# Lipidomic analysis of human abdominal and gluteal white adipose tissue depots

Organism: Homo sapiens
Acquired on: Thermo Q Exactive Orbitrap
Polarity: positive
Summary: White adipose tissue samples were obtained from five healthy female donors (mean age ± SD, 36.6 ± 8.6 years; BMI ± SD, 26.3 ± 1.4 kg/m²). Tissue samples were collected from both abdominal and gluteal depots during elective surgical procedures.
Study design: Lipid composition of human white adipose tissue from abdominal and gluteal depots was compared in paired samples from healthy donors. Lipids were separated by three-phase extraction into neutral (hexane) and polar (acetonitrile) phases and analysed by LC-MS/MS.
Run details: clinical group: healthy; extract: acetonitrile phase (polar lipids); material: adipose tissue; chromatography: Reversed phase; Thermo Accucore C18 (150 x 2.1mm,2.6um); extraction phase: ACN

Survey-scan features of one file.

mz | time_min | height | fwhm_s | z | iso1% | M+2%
833.587 | 10.30 | 3.4e5 | 27 | - | - | -
430.244 | 10.30 | 1.3e5 | 46 | - | - | -
629.554 | 10.30 | 1.2e5 | 30 | - | - | -
778.074 | 10.35 | 5.1e5 | 11 | 2 | 99 | -
792.492 | 10.35 | 2.7e5 | 11 | - | - | -
804.590 | 10.35 | 2.3e5 | 19 | - | - | -
760.489 | 10.35 | 2.1e5 | 14 | - | - | -
469.394 | 10.35 | 8.1e4 | 11 | - | - | -
513.420 | 10.35 | 6.7e4 | 27 | - | - | -
911.571 | 10.39 | 4.6e5 | 14 | 1 | 38 | -
791.081 | 10.39 | 4.5e5 | 14 | - | - | -
882.559 | 10.39 | 2.9e5 | 16 | 1 | 42 | -
531.487 | 10.39 | 2.9e5 | 11 | - | - | -
767.081 | 10.39 | 2.0e5 | 14 | - | - | -
798.066 | 10.39 | 2.0e5 | 11 | - | - | -
822.601 | 10.39 | 1.9e5 | 27 | 1 | 62 | -
377.327 | 10.39 | 9.3e4 | 30 | - | - | -
612.558 | 10.39 | 8.6e4 | 16 | - | - | -
429.374 | 10.44 | 5.5e5 | 13 | 1 | 39 | -
804.528 | 10.44 | 5.1e5 | 11 | 1 | 60 | -
782.078 | 10.44 | 5.1e5 | 11 | 1 | 78 | -
751.604 | 10.44 | 3.2e5 | 13 | - | - | -
764.604 | 10.44 | 2.9e5 | 11 | 2 | 100 | -
862.557 | 10.44 | 2.7e5 | 11 | - | - | -
924.529 | 10.44 | 1.9e5 | 11 | - | - | -
873.533 | 10.44 | 1.6e5 | 11 | - | - | -
835.557 | 10.44 | 1.4e5 | 16 | - | - | -
895.547 | 10.44 | 1.2e5 | 14 | - | - | -
442.302 | 10.44 | 1.2e5 | 27 | - | - | -
388.342 | 10.44 | 8.2e4 | 27 | - | - | -
818.568 | 10.48 | 2.8e5 | 32 | 1 | 50 | -
979.559 | 10.48 | 1.0e5 | 11 | - | - | -
437.876 | 10.48 | 9.9e4 | 27 | - | - | -
351.100 | 10.48 | 8.8e4 | 30 | - | - | -
518.458 | 10.53 | 5.7e5 | 13 | 1 | 41 | -
473.400 | 10.53 | 5.4e5 | 16 | 1 | 30 | -
531.409 | 10.53 | 1.3e5 | 83 | - | - | -
425.135 | 10.53 | 1.1e5 | 27 | - | - | -
531.442 | 10.53 | 1.1e5 | 24 | - | - | -
324.217 | 10.53 | 1.0e5 | 27 | - | - | -
436.871 | 10.53 | 9.8e4 | 51 | - | - | -
439.151 | 10.53 | 8.2e4 | 24 | - | - | -
285.335 | 10.53 | 7.4e4 | 13 | - | - | -
566.890 | 10.57 | 1.8e5 | 32 | - | - | -
546.487 | 10.57 | 1.7e5 | 11 | - | - | -
352.898 | 10.57 | 1.6e5 | 30 | - | - | -
379.917 | 10.57 | 1.4e5 | 30 | - | - | -
634.878 | 10.57 | 1.3e5 | 30 | - | - | -
415.273 | 10.57 | 1.1e5 | 46 | - | - | -
515.892 | 10.57 | 1.1e5 | 30 | - | - | -
336.129 | 10.57 | 8.9e4 | 24 | - | - | -
780.633 | 10.62 | 5.0e5 | 16 | 1 | 57 | 21
739.575 | 10.62 | 2.6e5 | 19 | - | - | -
533.456 | 10.62 | 1.8e5 | 43 | - | - | -
884.574 | 10.62 | 1.3e5 | 16 | - | - | -
850.788 | 10.62 | 1.0e5 | 30 | - | - | -
858.561 | 10.66 | 4.9e5 | 14 | 1 | 60 | -
768.663 | 10.66 | 4.1e5 | 19 | 1 | 45 | -
900.532 | 10.66 | 2.9e5 | 16 | - | - | -
768.648 | 10.66 | 2.1e5 | 22 | - | - | -
314.147 | 10.66 | 1.1e5 | 51 | - | - | -
926.549 | 10.66 | 1.0e5 | 11 | - | - | -
511.473 | 10.66 | 1.0e5 | 40 | - | - | -
561.450 | 10.71 | 3.3e5 | 22 | - | - | -
778.068 | 10.71 | 2.7e5 | 8 | - | - | -
822.517 | 10.71 | 2.3e5 | 22 | - | - | -
862.492 | 10.71 | 2.0e5 | 16 | - | - | -
850.538 | 10.71 | 1.6e5 | 21 | - | - | -
714.538 | 10.71 | 1.4e5 | 40 | - | - | -
615.958 | 10.71 | 1.3e5 | 51 | - | - | -
638.610 | 10.71 | 1.3e5 | 14 | - | - | -
459.303 | 10.71 | 9.7e4 | 35 | - | - | -
304.155 | 10.71 | 9.7e4 | 62 | - | - | -
474.380 | 10.71 | 8.7e4 | 30 | - | - | -
600.521 | 10.75 | 5.3e5 | 27 | 1 | 37 | -
836.480 | 10.75 | 5.2e5 | 14 | 1 | 46 | -
781.530 | 10.75 | 5.0e5 | 11 | - | - | -
593.419 | 10.75 | 4.3e5 | 24 | 1 | 52 | -
904.466 | 10.75 | 3.8e5 | 11 | - | - | -
762.543 | 10.75 | 3.1e5 | 13 | 1 | 50 | -
383.316 | 10.75 | 2.3e5 | 13 | - | - | -
853.468 | 10.75 | 1.6e5 | 14 | - | - | -
528.499 | 10.75 | 1.4e5 | 30 | - | - | -
556.495 | 10.75 | 1.1e5 | 16 | - | - | -
469.393 | 10.75 | 1.0e5 | 32 | - | - | -
918.739 | 10.75 | 9.9e4 | 19 | - | - | -
968.520 | 10.75 | 9.7e4 | 16 | - | - | -
721.508 | 10.80 | 5.6e5 | 13 | - | - | -
607.393 | 10.80 | 5.2e5 | 11 | - | - | -
731.493 | 10.80 | 4.6e5 | 13 | - | - | -
802.574 | 10.80 | 4.4e5 | 16 | 1 | 54 | -
605.551 | 10.80 | 3.7e5 | 19 | 1 | 39 | -
732.497 | 10.80 | 3.6e5 | 11 | - | - | -
668.620 | 10.80 | 3.4e5 | 13 | 1 | 49 | -
753.424 | 10.80 | 3.3e5 | 11 | - | - | -
583.511 | 10.80 | 2.5e5 | 11 | - | - | -
924.495 | 10.80 | 2.2e5 | 13 | - | - | -
1075.712 | 10.80 | 1.9e5 | 13 | 1 | 94 | -
820.582 | 10.80 | 1.2e5 | 19 | - | - | -
475.311 | 10.80 | 1.1e5 | 22 | - | - | -
